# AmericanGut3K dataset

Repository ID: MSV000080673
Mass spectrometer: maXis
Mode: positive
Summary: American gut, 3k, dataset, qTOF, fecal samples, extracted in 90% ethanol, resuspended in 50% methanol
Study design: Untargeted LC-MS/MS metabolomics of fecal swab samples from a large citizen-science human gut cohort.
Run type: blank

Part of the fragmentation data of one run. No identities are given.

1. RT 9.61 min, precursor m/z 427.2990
81.0696|394, 90.9758|999, 101.0592|394, 139.1126|355, 159.0281|276, 183.1185|289, 199.1539|447, 200.1563|302, 213.9737|355, 231.0974|381, 239.1606|618, 258.8856|368, 263.0864|394, 336.3340|210, 343.8137|394, 425.2789|289

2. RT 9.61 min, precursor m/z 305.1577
113.0619|36, 190.1619|44, 194.9373|38, 203.1370|44, 286.1485|36, 303.1349|107, 303.1863|44, 305.1557|999

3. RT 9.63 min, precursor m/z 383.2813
88.0475|455, 109.0959|323, 135.1136|294, 149.1296|426, 157.1627|441, 209.0806|250, 254.0789|279, 274.9160|279, 303.3022|338, 323.1848|720, 338.3345|999, 339.2563|250, 344.9975|514, 381.1929|279, 381.2576|250, 381.3262|294

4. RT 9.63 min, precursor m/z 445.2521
107.9717|127, 121.1032|101, 184.8904|117, 190.9028|329, 191.8931|133, 217.0612|127, 273.1709|112, 279.0691|133, 283.1520|96, 329.2519|133, 341.0314|175, 357.1931|96, 375.2041|106, 399.2416|425, 400.2245|159, 401.0063|101, 402.3401|117, 405.3189|133, 426.3123|133, 432.3654|117, 443.1693|138, 443.3326|999

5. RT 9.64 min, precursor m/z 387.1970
91.0534|27, 162.0506|33, 169.0672|33, 193.0855|27, 205.1919|40, 219.0785|23, 319.1010|36, 324.9773|46, 339.3534|38, 341.1973|240, 358.2241|40, 376.0242|41, 384.2350|24, 385.1554|87, 385.1871|34, 385.2599|144, 385.2880|189, 385.3413|26, 387.1978|999

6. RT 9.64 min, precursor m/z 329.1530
90.9793|37, 107.0861|37, 131.0895|48, 158.9603|62, 162.9070|50, 283.1511|118, 283.9798|71, 284.8158|42, 286.9883|52, 311.2826|35, 327.2122|48, 329.1576|999

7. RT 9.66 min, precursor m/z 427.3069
80.9479|52, 90.9756|62, 109.1018|45, 112.1215|54, 117.0921|49, 192.0870|25, 250.1430|48, 259.0508|36, 261.1408|39, 263.0913|32, 265.0798|26, 271.1141|35, 284.8144|36, 285.1078|25, 311.2858|44, 336.3250|26, 367.1646|28, 383.2343|28, 386.9964|29, 425.1738|57, 425.2811|86, 427.3044|999

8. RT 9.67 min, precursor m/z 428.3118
82.9416|114, 90.9772|180, 149.0344|90, 165.0933|142, 190.9072|123, 200.9695|85, 232.9806|142, 260.9828|175, 275.1559|114, 358.2302|90, 426.3007|80, 428.3130|999

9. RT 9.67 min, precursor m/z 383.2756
123.0410|58, 135.1144|55, 172.9812|49, 213.0350|55, 213.0672|81, 261.2627|75, 264.2620|55, 293.1821|90, 309.1461|58, 321.3118|93, 322.3102|75, 338.3288|116, 383.2756|999

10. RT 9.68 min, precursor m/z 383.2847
98.0643|90, 129.0431|83, 133.9948|64, 172.9712|74, 179.0713|74, 203.1306|83, 219.1743|86, 253.0377|74, 261.1731|83, 303.3077|67, 321.1560|64, 323.1718|102, 326.2103|118, 338.3422|413, 339.3790|86, 340.3594|80, 341.2076|86, 343.7711|77, 381.1823|86, 381.2419|106, 381.2906|128, 383.2790|999

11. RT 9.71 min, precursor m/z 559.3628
90.9749|647, 115.0746|451, 190.9033|637, 221.1861|245, 222.9859|186, 229.9411|196, 241.1061|284, 255.2338|216, 255.9374|196, 281.2686|206, 302.2720|196, 344.7642|255, 390.1501|186, 435.2163|235, 463.4004|176, 492.9752|265, 515.3147|999, 516.3206|314, 517.3286|176, 556.3692|362, 556.4059|588, 557.3785|176

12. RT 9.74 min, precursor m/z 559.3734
87.0437|134, 101.0992|38, 190.9001|87, 207.1044|44, 251.0862|51, 257.3011|47, 271.0526|38, 279.1967|41, 291.8265|35, 341.1086|41, 357.1862|34, 372.1596|34, 383.2646|45, 416.2175|38, 432.8600|66, 476.3045|41, 515.0110|48, 515.3275|122, 557.1887|35, 557.3726|45, 557.4092|44, 559.3777|999

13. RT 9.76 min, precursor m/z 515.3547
84.0463|79, 90.9774|57, 119.0797|41, 134.9855|46, 181.9483|51, 185.0821|34, 190.9020|105, 207.9956|34, 243.0498|39, 246.0662|55, 252.0549|45, 290.8297|43, 337.1018|38, 347.2132|39, 360.1646|38, 374.7430|55, 376.1354|41, 423.7374|39, 460.6885|36, 512.4988|94, 513.5035|36, 515.3555|999

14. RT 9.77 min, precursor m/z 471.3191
137.1310|648, 184.8932|783, 226.9545|513, 228.9570|810, 277.2127|972, 300.7863|567, 301.1793|621, 306.8185|756, 400.7389|459, 425.2915|459, 429.9984|459, 433.0222|594, 455.1711|486, 468.2436|999, 468.4138|648, 469.3071|972

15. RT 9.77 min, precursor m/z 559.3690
87.0414|59, 88.0481|79, 115.0748|53, 203.1201|80, 205.0999|53, 285.1240|63, 343.7699|79, 365.9664|51, 487.2401|67, 512.3859|51, 515.2393|75, 515.3176|106, 516.3269|57, 519.9883|57, 539.5164|55, 556.3763|57, 556.4101|84, 556.4622|79, 556.8695|57, 557.3762|102, 557.4057|90, 559.3766|999

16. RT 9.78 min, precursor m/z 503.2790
191.0678|30, 191.1765|33, 197.0589|54, 200.9142|30, 228.0200|50, 235.9747|39, 302.9873|30, 307.1543|39, 332.9836|29, 333.9055|39, 342.9910|32, 367.4236|40, 411.2852|52, 457.2800|173, 458.2832|30, 463.1854|29, 487.3239|34, 499.9308|36, 501.0010|30, 501.3327|65, 501.3873|75, 503.2808|999

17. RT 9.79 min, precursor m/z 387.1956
80.9422|41, 87.0456|36, 95.0491|38, 151.1456|36, 295.1767|30, 296.1912|29, 305.9445|30, 307.1674|37, 327.2118|29, 327.2736|36, 339.3387|27, 341.1939|121, 341.2673|33, 342.2019|30, 342.7748|33, 345.3066|32, 346.9919|29, 371.2244|32, 385.2594|521, 385.3113|73, 385.3468|40, 387.1976|999

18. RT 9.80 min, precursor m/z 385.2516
87.0447|142, 115.0747|61, 140.9734|78, 175.1344|72, 184.0881|81, 189.1673|103, 267.0283|75, 283.1554|56, 295.1432|50, 338.3445|248, 339.3498|100, 339.8722|75, 341.1588|58, 341.1968|100, 383.2775|999, 385.2560|919

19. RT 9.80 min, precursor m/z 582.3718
80.9481|85, 87.0440|244, 117.0923|151, 174.9507|72, 195.1023|98, 201.0083|64, 203.1283|122, 224.9883|66, 229.1447|114, 243.9529|104, 248.8537|69, 272.1638|114, 314.1501|90, 367.1409|66, 387.2319|77, 399.3221|106, 415.0212|72, 537.5428|64, 538.5307|74, 558.0167|197, 579.3806|96, 582.3694|999

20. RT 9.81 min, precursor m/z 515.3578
101.0573|45, 134.9687|40, 181.9493|83, 190.8982|49, 239.1386|45, 257.2841|50, 265.1534|41, 284.8142|34, 337.1508|34, 339.0320|36, 344.9976|38, 412.2757|52, 450.8964|41, 469.2541|43, 469.3525|67, 494.0871|36, 506.8628|45, 512.3324|41, 512.4893|52, 513.3819|47, 513.5176|58, 515.3552|999

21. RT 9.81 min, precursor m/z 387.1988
80.9481|23, 81.0692|18, 118.0835|17, 163.1469|26, 174.9926|17, 190.8996|18, 282.9777|20, 284.1749|19, 285.7865|18, 300.9257|22, 309.2819|19, 335.3388|30, 338.3499|31, 341.1995|61, 358.8301|35, 369.1664|26, 371.2327|21, 385.1013|17, 385.1725|22, 385.2590|344, 385.3816|23, 387.1990|999

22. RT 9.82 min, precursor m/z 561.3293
90.9792|28, 115.0758|31, 138.0459|45, 223.1025|36, 227.0853|28, 282.2826|101, 287.0009|35, 294.2366|36, 310.3107|129, 324.2245|35, 349.2651|29, 395.1721|29, 508.9049|55, 515.3214|89, 516.3163|39, 555.6213|30, 557.1294|35, 558.3623|39, 559.3789|674, 559.5203|452, 559.6757|35, 561.3245|999

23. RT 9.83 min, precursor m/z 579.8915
154.9860|585, 157.1231|658, 190.9002|877, 190.9680|682, 229.2845|633, 233.1822|585, 240.9682|585, 258.1555|828, 281.3018|999, 309.2979|877, 310.3125|706, 318.9472|585, 326.8747|877, 345.0818|609, 352.7996|633, 385.9891|682, 432.8931|658, 482.8633|804, 561.4846|682, 577.3492|804, 577.4102|779, 578.3320|852

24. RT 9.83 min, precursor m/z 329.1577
90.9776|73, 134.0156|59, 140.1011|83, 145.0605|44, 162.9031|39, 180.0455|47, 212.1990|39, 238.0372|44, 242.0917|49, 283.1531|71, 327.1967|39, 329.1581|999

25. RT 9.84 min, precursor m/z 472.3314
107.9678|155, 111.0296|144, 138.9070|100, 155.0338|89, 170.0848|94, 203.1369|172, 242.8207|117, 243.9397|144, 252.0512|144, 353.2860|139, 363.1127|144, 382.8629|100, 405.1797|150, 414.0797|150, 414.9620|128, 427.2718|122, 428.3000|105, 453.3248|150, 469.3413|167, 470.3165|244, 472.3328|999

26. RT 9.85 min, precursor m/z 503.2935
90.9741|157, 133.0861|243, 165.9331|200, 167.9212|307, 170.9291|143, 172.1059|164, 184.0715|164, 235.1726|164, 236.1238|200, 246.0938|186, 250.1638|171, 305.1772|157, 309.1721|178, 310.1385|193, 322.2373|171, 339.1771|186, 384.2551|171, 440.2291|157, 457.2761|692, 500.3237|285, 501.2876|221, 501.3418|999

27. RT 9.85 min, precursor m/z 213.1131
95.0831|70, 109.1016|125, 153.1594|61, 154.0722|100, 170.1896|115, 197.1148|67, 211.1538|109, 213.1096|999

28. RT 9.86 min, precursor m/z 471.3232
81.0702|22, 89.0050|26, 90.9784|21, 140.0664|20, 185.0350|21, 198.8596|21, 233.2210|22, 244.1528|19, 264.8253|20, 301.1560|24, 302.9059|22, 304.9782|32, 385.1851|18, 386.9857|20, 403.2377|35, 415.1558|19, 465.0815|20, 468.3517|35, 469.1897|23, 469.3194|33, 469.4161|33, 471.3281|999

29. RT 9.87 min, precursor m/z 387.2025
141.0541|22, 148.9821|16, 153.0559|25, 161.0122|19, 162.9037|28, 173.0493|32, 190.9052|18, 197.1120|23, 218.9190|23, 223.0579|17, 265.0600|33, 283.1492|19, 301.1171|27, 341.1910|87, 342.1927|25, 368.9926|21, 370.0502|26, 372.2172|30, 385.2182|31, 385.2542|273, 385.2956|97, 387.1983|999

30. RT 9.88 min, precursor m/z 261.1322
90.9770|73, 96.9185|69, 139.0715|46, 173.0178|56, 200.1999|61, 235.0008|36, 261.1297|999
